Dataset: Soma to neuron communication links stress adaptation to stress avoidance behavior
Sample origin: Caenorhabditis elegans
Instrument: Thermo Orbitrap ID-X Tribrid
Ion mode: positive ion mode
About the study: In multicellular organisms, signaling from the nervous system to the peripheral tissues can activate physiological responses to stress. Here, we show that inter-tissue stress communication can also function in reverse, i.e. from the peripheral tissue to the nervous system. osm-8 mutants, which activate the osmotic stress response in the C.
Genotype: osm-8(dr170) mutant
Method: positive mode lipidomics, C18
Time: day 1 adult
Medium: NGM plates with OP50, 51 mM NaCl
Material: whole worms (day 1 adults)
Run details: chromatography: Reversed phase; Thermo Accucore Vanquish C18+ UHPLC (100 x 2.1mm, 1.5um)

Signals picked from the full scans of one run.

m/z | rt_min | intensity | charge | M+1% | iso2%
941.6802 | 13.78 | 3.3e5 | 1 | 64 | -
692.5222 | 13.78 | 2.8e5 | 1 | 42 | -
740.5593 | 13.78 | 1.0e5 | - | - | -
770.6055 | 13.81 | 4.1e5 | 1 | 39 | -
1468.0740 | 13.83 | 2.0e5 | 1 | 113 | -
1474.0841 | 13.83 | 1.0e5 | 1 | 98 | -
740.5201 | 13.89 | 2.7e5 | 1 | 46 | -
1436.0690 | 13.89 | 2.3e5 | 1 | 70 | 39
433.2543 | 13.89 | 1.4e5 | - | - | -
763.5956 | 13.89 | 1.1e5 | - | - | -
770.5681 | 13.89 | 9.9e4 | 1 | 50 | -
1488.1001 | 13.91 | 7.3e5 | 1 | 85 | 40
1462.0845 | 13.91 | 6.8e5 | 1 | 90 | 43
766.5354 | 13.91 | 5.6e5 | 1 | 50 | -
806.6380 | 13.91 | 1.4e5 | - | - | -
831.6584 | 13.91 | 1.3e5 | - | - | -
1484.0661 | 13.91 | 1.1e5 | 1 | 96 | -
832.6535 | 13.94 | 5.5e5 | 1 | 42 | -
1492.1321 | 13.94 | 2.3e5 | 1 | 77 | 38
796.5823 | 13.96 | 5.8e5 | 1 | 51 | -
745.6215 | 13.99 | 7.1e5 | 1 | 45 | 11
702.5428 | 13.99 | 2.2e5 | 1 | 41 | -
454.2646 | 13.99 | 1.2e5 | - | - | -
794.6059 | 13.99 | 1.2e5 | - | - | -
729.4249 | 14.01 | 4.2e5 | 1 | 67 | 23
774.4827 | 14.01 | 1.6e5 | 1 | 61 | -
393.2908 | 14.01 | 1.1e5 | - | - | -
477.2800 | 14.04 | 1.0e5 | - | - | -
483.4771 | 14.06 | 1.7e5 | - | - | -
903.7149 | 14.06 | 1.1e5 | - | - | -
798.0928 | 14.09 | 2.2e5 | - | - | -
873.7052 | 14.09 | 2.2e5 | 1 | 53 | -
824.5574 | 14.09 | 1.7e5 | - | - | -
838.6321 | 14.11 | 1.6e5 | - | - | -
770.6064 | 14.19 | 5.6e5 | - | - | -
758.5688 | 14.19 | 5.0e5 | - | - | -
706.5359 | 14.19 | 4.1e5 | - | - | -
793.5644 | 14.19 | 3.6e5 | - | - | -
608.5254 | 14.19 | 2.3e5 | - | - | -
1432.0022 | 14.22 | 8.6e5 | - | - | -
778.5905 | 14.22 | 5.6e5 | - | - | -
759.6113 | 14.22 | 4.4e5 | - | - | -
1437.0446 | 14.22 | 2.3e5 | - | - | -
607.3767 | 14.24 | 6.7e5 | - | - | -
1463.0623 | 14.24 | 5.5e5 | 1 | 141 | 59
339.2893 | 14.24 | 3.9e5 | - | - | -
774.5409 | 14.24 | 3.6e5 | - | - | -
772.5846 | 14.24 | 3.0e5 | - | - | -
701.4092 | 14.24 | 2.5e5 | - | - | -
847.6167 | 14.24 | 2.1e5 | - | - | -
711.5205 | 14.27 | 9.4e5 | - | - | -
684.5564 | 14.27 | 5.1e5 | - | - | -
786.5329 | 14.27 | 3.5e5 | - | - | -
1070.7575 | 14.27 | 3.3e5 | - | - | -
694.4945 | 14.27 | 3.2e5 | - | - | -
748.5848 | 14.29 | 7.2e5 | - | - | -
797.6136 | 14.29 | 4.9e5 | - | - | -
802.5957 | 14.29 | 4.7e5 | - | - | -
819.6216 | 14.29 | 3.0e5 | - | - | -
422.2384 | 14.32 | 1.3e5 | - | - | -
776.6072 | 14.34 | 6.3e5 | - | - | -
1321.0435 | 14.34 | 2.2e5 | - | - | -
728.6761 | 14.37 | 9.3e5 | 1 | 49 | -
836.6159 | 14.37 | 8.1e5 | 1 | 57 | -
469.4977 | 14.37 | 4.7e5 | - | - | -
684.6133 | 14.37 | 4.5e5 | - | - | -
769.6078 | 14.37 | 3.7e5 | - | - | -
822.5983 | 14.37 | 3.4e5 | - | - | -
776.5798 | 14.37 | 3.0e5 | 1 | 59 | -
433.4767 | 14.37 | 2.8e5 | - | - | -
742.6919 | 14.37 | 2.8e5 | - | - | -
700.6451 | 14.37 | 2.0e5 | - | - | -
550.3221 | 14.37 | 1.2e5 | - | - | -
632.5247 | 14.39 | 4.1e5 | 1 | 53 | -
478.3890 | 14.39 | 3.6e5 | - | - | -
620.5248 | 14.39 | 1.8e5 | 1 | 41 | -
821.6379 | 14.39 | 1.5e5 | - | - | -
269.1747 | 14.39 | 1.1e5 | - | - | -
838.6318 | 14.42 | 6.3e5 | 1 | 56 | 17
796.6209 | 14.42 | 3.6e5 | 1 | 50 | -
690.5433 | 14.42 | 2.9e5 | - | - | -
360.2381 | 14.42 | 2.7e5 | - | - | -
348.2380 | 14.42 | 2.5e5 | - | - | -
434.2747 | 14.42 | 2.3e5 | - | - | -
362.2537 | 14.42 | 1.4e5 | - | - | -
804.5508 | 14.42 | 1.3e5 | - | - | -
328.2118 | 14.42 | 1.1e5 | - | - | -
314.1962 | 14.42 | 1.1e5 | - | - | -
686.5718 | 14.44 | 8.5e5 | 1 | 48 | 12
663.4956 | 14.44 | 8.0e5 | 1 | 42 | -
408.2591 | 14.44 | 4.5e5 | 1 | 26 | -
352.2330 | 14.44 | 3.1e5 | - | - | -
506.3323 | 14.44 | 2.0e5 | - | - | -
290.1962 | 14.44 | 1.9e5 | - | - | -
450.3060 | 14.44 | 1.8e5 | - | - | -
378.2485 | 14.44 | 1.8e5 | - | - | -
363.2208 | 14.44 | 1.7e5 | - | - | -
294.1911 | 14.44 | 1.4e5 | - | - | -
390.2850 | 14.44 | 1.4e5 | - | - | -
688.5258 | 14.44 | 1.4e5 | - | - | -
488.3217 | 14.44 | 1.2e5 | - | - | -
308.2067 | 14.44 | 1.1e5 | - | - | -
306.1911 | 14.47 | 2.8e5 | - | - | -
388.2693 | 14.47 | 2.6e5 | - | - | -
772.5856 | 14.47 | 2.1e5 | - | - | -
522.3272 | 14.47 | 1.9e5 | - | - | -
347.2258 | 14.47 | 1.1e5 | - | - | -
834.5979 | 14.47 | 1.1e5 | - | - | -
397.1832 | 14.47 | 1.1e5 | - | - | -
714.5431 | 14.50 | 1.0e6 | 1 | 44 | -
350.2173 | 14.50 | 4.3e5 | - | - | -
464.2852 | 14.50 | 3.3e5 | 1 | 24 | -
392.2643 | 14.50 | 3.2e5 | - | - | -
478.3009 | 14.50 | 2.5e5 | - | - | -
374.2173 | 14.50 | 2.0e5 | - | - | -
756.5544 | 14.50 | 1.8e5 | - | - | -
376.2693 | 14.50 | 1.5e5 | - | - | -
368.2279 | 14.50 | 1.4e5 | - | - | -
329.1570 | 14.50 | 1.2e5 | - | - | -
341.1570 | 14.50 | 1.1e5 | - | - | -
295.1151 | 14.50 | 1.0e5 | - | - | -
382.2435 | 14.50 | 9.8e4 | - | - | -
488.2853 | 14.50 | 9.8e4 | - | - | -
477.2800 | 14.50 | 9.7e4 | - | - | -
766.5354 | 14.52 | 5.0e5 | 1 | 42 | -
334.2224 | 14.52 | 3.8e5 | - | - | -
380.2278 | 14.52 | 3.2e5 | - | - | -
1488.0994 | 14.52 | 2.4e5 | 1 | 109 | -
446.2748 | 14.52 | 2.4e5 | - | - | -
850.6316 | 14.52 | 2.4e5 | 1 | 47 | -
300.1805 | 14.52 | 2.0e5 | - | - | -
460.2904 | 14.52 | 2.0e5 | - | - | -
740.5585 | 14.52 | 1.9e5 | 1 | 44 | -
330.2275 | 14.52 | 1.7e5 | - | - | -
360.2017 | 14.52 | 1.7e5 | - | - | -
480.2803 | 14.52 | 1.5e5 | - | - | -
482.2958 | 14.52 | 1.5e5 | - | - | -
421.2545 | 14.52 | 1.3e5 | - | - | -
410.2747 | 14.52 | 1.2e5 | - | - | -
295.2267 | 14.52 | 1.0e5 | - | - | -
360.2744 | 14.52 | 9.6e4 | - | - | -
728.5591 | 14.55 | 6.4e5 | 1 | 47 | -
406.2435 | 14.55 | 5.4e5 | 1 | 20 | -
413.2661 | 14.55 | 4.6e5 | 1 | 35 | -
437.3455 | 14.55 | 3.9e5 | 1 | 16 | -
777.6112 | 14.55 | 3.7e5 | 1 | 38 | -
760.5851 | 14.55 | 3.4e5 | 1 | 37 | -
288.1805 | 14.55 | 2.0e5 | - | - | -
476.2853 | 14.55 | 2.0e5 | - | - | -
794.6056 | 14.55 | 1.9e5 | - | - | -
490.3373 | 14.55 | 1.7e5 | - | - | -
304.2118 | 14.55 | 1.4e5 | - | - | -
255.1228 | 14.55 | 1.4e5 | - | - | -
536.3429 | 14.55 | 1.1e5 | - | - | -
323.1465 | 14.55 | 1.0e5 | - | - | -
374.2901 | 14.55 | 9.7e4 | - | - | -
362.2173 | 14.57 | 7.6e5 | - | - | -
318.1911 | 14.57 | 5.7e5 | 1 | 20 | -
364.2330 | 14.57 | 5.2e5 | 1 | 16 | -
436.2540 | 14.57 | 3.0e5 | - | - | -
1476.1004 | 14.57 | 2.8e5 | 1 | 84 | 50
790.6394 | 14.57 | 2.7e5 | 1 | 44 | -
320.2067 | 14.57 | 2.5e5 | - | - | -
462.2696 | 14.57 | 2.1e5 | - | - | -
404.2278 | 14.57 | 1.9e5 | - | - | -
849.6019 | 14.57 | 1.9e5 | - | - | -
394.2433 | 14.57 | 1.6e5 | - | - | -
478.2645 | 14.57 | 1.3e5 | - | - | -
346.1860 | 14.57 | 1.2e5 | - | - | -
508.3114 | 14.57 | 1.0e5 | - | - | -
784.6211 | 14.60 | 1.0e6 | 1 | 53 | 13
805.6062 | 14.60 | 9.8e5 | 1 | 44 | 12
788.5798 | 14.60 | 8.2e5 | 1 | 51 | 17
833.6375 | 14.60 | 7.6e5 | 1 | 58 | 14
763.5841 | 14.60 | 4.9e5 | 1 | 38 | -
826.6317 | 14.60 | 4.9e5 | 1 | 46 | 16
754.5353 | 14.60 | 4.2e5 | 1 | 50 | -
339.2892 | 14.60 | 4.2e5 | 1 | 25 | -
538.3127 | 14.60 | 3.3e5 | 1 | 28 | -
1464.1002 | 14.60 | 2.9e5 | 1 | 96 | -
829.6398 | 14.60 | 2.4e5 | 1 | 45 | -
348.2016 | 14.60 | 2.3e5 | - | - | -
344.2067 | 14.60 | 2.2e5 | - | - | -
450.2696 | 14.60 | 1.9e5 | - | - | -
494.2959 | 14.60 | 1.9e5 | - | - | -
438.2697 | 14.60 | 1.8e5 | - | - | -
520.3016 | 14.60 | 1.8e5 | - | - | -
875.6848 | 14.60 | 1.7e5 | 1 | 55 | -
846.6331 | 14.60 | 1.7e5 | - | - | -
454.2645 | 14.60 | 1.7e5 | - | - | -
257.1383 | 14.60 | 1.5e5 | - | - | -
316.1754 | 14.60 | 1.5e5 | - | - | -
390.2123 | 14.60 | 1.4e5 | - | - | -
476.3216 | 14.60 | 1.3e5 | - | - | -
591.5711 | 14.60 | 1.1e5 | - | - | -
426.2696 | 14.60 | 1.1e5 | - | - | -
831.6225 | 14.60 | 1.1e5 | - | - | -
433.2543 | 14.60 | 1.0e5 | - | - | -
762.6005 | 14.62 | 9.9e5 | 1 | 46 | 19
390.2486 | 14.62 | 4.8e5 | - | - | -
420.2591 | 14.62 | 4.5e5 | 1 | 22 | -
448.2904 | 14.62 | 4.2e5 | - | - | -
810.5617 | 14.62 | 3.7e5 | 1 | 51 | -
418.2799 | 14.62 | 2.4e5 | 1 | 22 | -
422.2748 | 14.62 | 2.3e5 | - | - | -
432.2590 | 14.62 | 2.1e5 | - | - | -
466.3009 | 14.62 | 1.8e5 | - | - | -
534.3271 | 14.62 | 1.5e5 | - | - | -
923.6693 | 14.62 | 1.5e5 | - | - | -
424.2541 | 14.62 | 1.4e5 | - | - | -
366.2485 | 14.62 | 1.2e5 | - | - | -
444.2590 | 14.62 | 1.1e5 | - | - | -
474.2694 | 14.62 | 1.0e5 | - | - | -
772.6212 | 14.67 | 8.6e5 | 1 | 54 | 15
646.5402 | 14.67 | 2.3e5 | 1 | 50 | -
274.1649 | 14.67 | 1.9e5 | - | - | -
696.6494 | 14.70 | 3.6e5 | 1 | 53 | -
733.5843 | 14.70 | 1.5e5 | - | - | -
774.5404 | 14.70 | 1.2e5 | - | - | -
800.6551 | 14.72 | 6.6e5 | - | - | -
800.5664 | 14.72 | 6.4e5 | 1 | 47 | -
887.7213 | 14.72 | 3.4e5 | 1 | 49 | -
800.6788 | 14.72 | 2.8e5 | - | - | -
832.6538 | 14.72 | 2.8e5 | 1 | 47 | -
917.7315 | 14.72 | 2.0e5 | 1 | 68 | -
823.1000 | 14.72 | 1.6e5 | - | - | -
1222.9049 | 14.72 | 1.3e5 | - | - | -
811.6062 | 14.75 | 4.9e5 | 2 | 99 | -
796.5820 | 14.75 | 3.4e5 | 1 | 42 | -
1211.4105 | 14.75 | 2.3e5 | 2 | 108 | -
838.5716 | 14.75 | 1.8e5 | 1 | 58 | -
901.7353 | 14.75 | 1.7e5 | 1 | 56 | -
302.1598 | 14.75 | 1.0e5 | - | - | -
904.6000 | 14.77 | 1.6e5 | 1 | 55 | -
813.1105 | 14.77 | 1.1e5 | - | - | -
690.5429 | 14.83 | 4.4e5 | 1 | 35 | -
742.5746 | 14.83 | 2.7e5 | 1 | 45 | -
746.6057 | 14.83 | 1.7e5 | - | - | -
684.5560 | 14.83 | 1.4e5 | - | - | -
658.5979 | 14.85 | 7.2e5 | 1 | 39 | -
497.4563 | 14.85 | 6.5e5 | 1 | 28 | -
542.5142 | 14.85 | 5.1e5 | - | - | -
686.6290 | 14.85 | 5.0e5 | - | - | -
514.4828 | 14.85 | 3.0e5 | - | - | -
511.5083 | 14.85 | 2.5e5 | - | - | -
838.6306 | 14.85 | 1.1e5 | - | - | -
740.5589 | 14.88 | 3.7e5 | 1 | 49 | -
770.6050 | 14.88 | 2.8e5 | 1 | 37 | -
512.5028 | 14.88 | 2.7e5 | 1 | 32 | -
663.5532 | 14.88 | 2.2e5 | - | - | -
782.5697 | 14.88 | 2.1e5 | - | - | -
494.2958 | 14.88 | 1.8e5 | - | - | -
738.5404 | 14.88 | 1.8e5 | 1 | 47 | -
955.6955 | 14.88 | 1.4e5 | - | - | -
764.5571 | 14.90 | 6.6e5 | 1 | 54 | -
706.5380 | 14.90 | 2.2e5 | 1 | 38 | -
762.5666 | 14.90 | 2.0e5 | - | - | -
466.4615 | 14.90 | 1.7e5 | - | - | -
448.2540 | 14.90 | 1.6e5 | - | - | -
780.5501 | 14.90 | 9.8e4 | - | - | -
655.5506 | 14.93 | 5.4e5 | 1 | 35 | -
756.6708 | 14.93 | 4.9e5 | 1 | 50 | -
483.4771 | 14.93 | 4.8e5 | 1 | 39 | -
766.5748 | 14.93 | 2.6e5 | - | - | -
728.6393 | 14.93 | 2.1e5 | - | - | -
676.5271 | 14.93 | 2.0e5 | - | - | -
714.6245 | 14.93 | 1.9e5 | - | - | -
482.2958 | 14.93 | 1.4e5 | - | - | -
410.2747 | 14.93 | 1.2e5 | - | - | -
510.2907 | 14.93 | 1.2e5 | - | - | -
835.6531 | 14.95 | 6.9e5 | 1 | 47 | -
807.6218 | 14.95 | 6.3e5 | 1 | 46 | -
778.5953 | 14.95 | 5.5e5 | 1 | 50 | -
698.5927 | 14.95 | 3.9e5 | 1 | 49 | -
812.5773 | 14.95 | 3.5e5 | 1 | 49 | -
796.6209 | 14.95 | 3.1e5 | 1 | 44 | -
754.5354 | 14.95 | 3.1e5 | 1 | 49 | -
787.6653 | 14.95 | 2.6e5 | - | - | -
877.6997 | 14.95 | 2.5e5 | 1 | 64 | -
332.2431 | 14.95 | 1.6e5 | - | - | -
591.5706 | 14.95 | 1.4e5 | - | - | -
835.6178 | 14.95 | 1.1e5 | - | - | -
816.5508 | 14.95 | 9.8e4 | - | - | -
762.6003 | 14.98 | 6.8e5 | 1 | 41 | 14
537.5352 | 14.98 | 5.0e5 | 1 | 38 | -
789.6474 | 14.98 | 4.4e5 | 1 | 47 | -
422.3992 | 14.98 | 3.8e5 | - | - | -
582.5931 | 14.98 | 3.7e5 | 1 | 41 | -
302.1962 | 14.98 | 2.9e5 | - | - | -
348.2380 | 14.98 | 2.7e5 | - | - | -
624.6401 | 14.98 | 1.9e5 | - | - | -
330.1911 | 14.98 | 1.6e5 | - | - | -
595.5885 | 14.98 | 1.5e5 | - | - | -
1460.1050 | 14.98 | 1.1e5 | - | - | -
426.2696 | 14.98 | 1.0e5 | - | - | -
750.5398 | 15.00 | 2.5e5 | 1 | 43 | -
402.2486 | 15.00 | 2.3e5 | - | - | -
850.6318 | 15.00 | 1.9e5 | 1 | 50 | -
438.2696 | 15.00 | 1.8e5 | - | - | -
765.5786 | 15.00 | 1.1e5 | - | - | -
377.2363 | 15.00 | 9.7e4 | - | - | -
634.5404 | 15.03 | 3.1e5 | 1 | 45 | -
792.5509 | 15.05 | 2.2e5 | 1 | 52 | -
614.5718 | 15.05 | 1.5e5 | - | - | -
368.2278 | 15.05 | 1.5e5 | - | - | -
776.5548 | 15.05 | 1.2e5 | - | - | -
786.6004 | 15.08 | 7.4e5 | 1 | 45 | -
646.5404 | 15.08 | 6.0e5 | 1 | 40 | -
781.6190 | 15.08 | 3.0e5 | 1 | 53 | -
848.6133 | 15.08 | 2.9e5 | 1 | 51 | -
836.6137 | 15.08 | 2.1e5 | 1 | 50 | -
722.5099 | 15.08 | 1.7e5 | - | - | -
808.5832 | 15.08 | 1.3e5 | - | - | -
884.6860 | 15.08 | 1.0e5 | - | - | -
708.5113 | 15.11 | 6.4e5 | 1 | 54 | 13
764.5748 | 15.11 | 1.9e5 | - | - | -
596.5248 | 15.11 | 1.5e5 | - | - | -
810.6363 | 15.11 | 1.5e5 | - | - | -
674.5713 | 15.11 | 1.4e5 | 1 | 50 | -
651.4958 | 15.11 | 1.4e5 | - | - | -
724.5249 | 15.11 | 1.4e5 | - | - | -
346.2224 | 15.13 | 5.1e5 | - | - | -
750.5582 | 15.13 | 4.3e5 | 1 | 53 | -
311.1463 | 15.13 | 1.0e5 | - | - | -
665.4602 | 15.13 | 9.9e4 | - | - | -
792.6667 | 15.16 | 6.2e5 | 1 | 33 | -
350.2173 | 15.16 | 4.2e5 | - | - | -
774.5405 | 15.16 | 3.7e5 | - | - | -
392.2643 | 15.16 | 3.5e5 | - | - | -
352.2329 | 15.16 | 3.1e5 | - | - | -
316.2118 | 15.16 | 2.5e5 | - | - | -
838.6320 | 15.16 | 1.8e5 | - | - | -
372.2380 | 15.16 | 1.4e5 | - | - | -
720.5537 | 15.18 | 8.5e5 | 1 | 46 | -
318.2274 | 15.18 | 1.6e5 | - | - | -
419.2387 | 15.18 | 1.0e5 | - | - | -
674.6289 | 15.21 | 4.4e5 | 1 | 47 | -
525.5603 | 15.21 | 3.4e5 | - | - | -
764.5557 | 15.21 | 2.2e5 | - | - | -
782.5703 | 15.21 | 2.0e5 | - | - | -
821.6743 | 15.21 | 1.5e5 | - | - | -
657.6026 | 15.21 | 1.3e5 | - | - | -
721.5067 | 15.23 | 3.2e5 | - | - | -
766.5744 | 15.23 | 2.8e5 | 1 | 53 | -
678.5430 | 15.23 | 1.8e5 | 1 | 60 | -
793.6313 | 15.23 | 1.3e5 | - | - | -
311.1854 | 15.23 | 1.2e5 | - | - | -
794.6075 | 15.23 | 1.2e5 | 1 | 63 | -
684.2026 | 15.26 | 5.0e5 | 1 | 61 | -
744.5536 | 15.26 | 4.7e5 | 1 | 49 | -
830.6731 | 15.26 | 1.9e5 | - | - | -
845.6740 | 15.26 | 9.7e4 | - | - | -
660.5561 | 15.28 | 5.7e5 | 1 | 45 | -
780.5506 | 15.28 | 4.2e5 | 1 | 49 | -
872.6840 | 15.28 | 3.7e5 | 1 | 51 | -
847.7004 | 15.28 | 2.7e5 | 1 | 60 | -
1488.1376 | 15.28 | 1.6e5 | 1 | 128 | -
803.6272 | 15.28 | 1.5e5 | 1 | 61 | -
1462.1185 | 15.28 | 1.5e5 | 1 | 91 | 62
299.1490 | 15.28 | 1.2e5 | - | - | -
414.3011 | 15.28 | 1.2e5 | - | - | -
820.6543 | 15.28 | 9.6e4 | - | - | -
1490.1133 | 15.31 | 2.9e5 | 1 | 114 | 49
789.5991 | 15.31 | 2.3e5 | 1 | 41 | -
754.6185 | 15.31 | 2.0e5 | - | - | -
253.1436 | 15.31 | 1.3e5 | - | - | -
810.5978 | 15.33 | 9.1e5 | 1 | 40 | 11
702.5432 | 15.33 | 5.2e5 | - | - | -
850.6316 | 15.33 | 4.6e5 | 1 | 40 | -
754.5354 | 15.33 | 2.4e5 | 1 | 38 | -
796.6211 | 15.33 | 1.7e5 | - | - | -
672.5561 | 15.38 | 1.4e5 | - | - | -
646.5405 | 15.41 | 5.3e5 | 1 | 49 | -
726.5407 | 15.41 | 2.3e5 | 1 | 47 | -
358.2224 | 15.41 | 1.8e5 | - | - | -
391.2521 | 15.41 | 9.8e4 | - | - | -
717.5904 | 15.43 | 4.6e5 | 1 | 38 | -
421.2545 | 15.43 | 1.3e5 | - | - | -
536.3428 | 15.43 | 1.2e5 | - | - | -
802.5959 | 15.43 | 9.8e4 | - | - | -
508.3115 | 15.43 | 9.6e4 | - | - | -
750.5401 | 15.46 | 8.4e5 | 1 | 48 | -
1456.1103 | 15.46 | 7.6e5 | 1 | 94 | 44
770.5691 | 15.46 | 4.2e5 | 1 | 52 | -
378.2486 | 15.46 | 1.8e5 | - | - | -
1486.1213 | 15.46 | 1.4e5 | - | - | -
421.2625 | 15.46 | 1.1e5 | - | - | -
622.5404 | 15.49 | 6.6e5 | 1 | 42 | -
720.5537 | 15.49 | 4.1e5 | 1 | 53 | -
815.6629 | 15.49 | 2.1e5 | 1 | 66 | -
454.2646 | 15.49 | 1.4e5 | - | - | -
650.5718 | 15.49 | 1.4e5 | - | - | -
627.4957 | 15.49 | 1.4e5 | - | - | -
829.6782 | 15.49 | 1.3e5 | - | - | -
849.7133 | 15.54 | 1.1e5 | - | - | -
712.5248 | 15.54 | 1.1e5 | - | - | -
756.5904 | 15.56 | 4.3e5 | - | - | -
716.5590 | 15.56 | 4.0e5 | 1 | 45 | -
758.6865 | 15.56 | 3.4e5 | - | - | -
730.6553 | 15.56 | 3.0e5 | - | - | -
